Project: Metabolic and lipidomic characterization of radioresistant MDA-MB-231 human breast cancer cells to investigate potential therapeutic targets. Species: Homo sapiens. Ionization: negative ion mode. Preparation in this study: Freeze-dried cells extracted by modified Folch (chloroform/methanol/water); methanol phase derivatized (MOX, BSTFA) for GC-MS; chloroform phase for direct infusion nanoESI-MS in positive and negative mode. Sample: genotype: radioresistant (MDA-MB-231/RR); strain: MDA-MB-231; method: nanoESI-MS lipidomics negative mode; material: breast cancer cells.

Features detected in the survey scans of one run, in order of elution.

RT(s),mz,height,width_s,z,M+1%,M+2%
40,720.5,2.8e3,7,-,-,-
40,749.7,2.6e3,1,-,-,-
40,630.7,4.6e3,4,-,-,-
40,834.2,4.4e3,9,-,-,-
40,719.5,3.2e3,3,-,-,-
40,666.2,3.0e3,7,-,-,-
40,791.4,3.0e3,9,-,-,-
40,618.1,2.8e3,8,-,-,-
40,1089.0,2.7e3,8,1,74,-
40,1113.3,2.5e3,1,-,-,-
40,588.7,4.4e3,10,-,-,-
40,784.5,3.6e3,1,-,-,-
40,634.6,2.8e3,16,-,-,-
40,816.4,2.8e3,7,-,-,-
40,624.2,2.7e3,10,-,-,-
40,1012.5,2.6e3,15,-,-,-
40,862.5,2.6e3,6,-,-,-
40,599.5,2.5e3,5,-,-,-
40,607.1,6.5e3,8,-,-,-
40,607.8,4.5e3,1,-,-,-
40,762.1,3.8e3,2,1,50,-
40,556.1,2.6e3,4,-,-,-
40,1058.6,2.5e3,5,-,-,-
40,578.6,3.9e3,2,-,-,-
40,776.6,2.8e3,4,1,68,-
40,1060.4,2.6e3,3,-,-,-
40,1012.7,2.6e3,5,-,-,-
41,809.2,4.7e3,17,-,-,-
41,511.1,4.3e3,5,1,53,-
41,580.0,4.0e3,7,-,-,-
41,535.7,4.0e3,1,-,-,-
41,844.4,3.2e3,6,1,66,-
41,721.5,3.0e3,4,-,-,-
41,744.6,2.7e3,4,-,-,-
41,718.7,5.4e3,1,1,62,-
41,640.1,2.9e3,11,-,-,-
41,1066.3,2.9e3,1,-,-,-
41,887.3,2.9e3,1,-,-,-
41,887.6,5.8e3,4,-,-,-
41,761.5,5.7e3,5,-,-,-
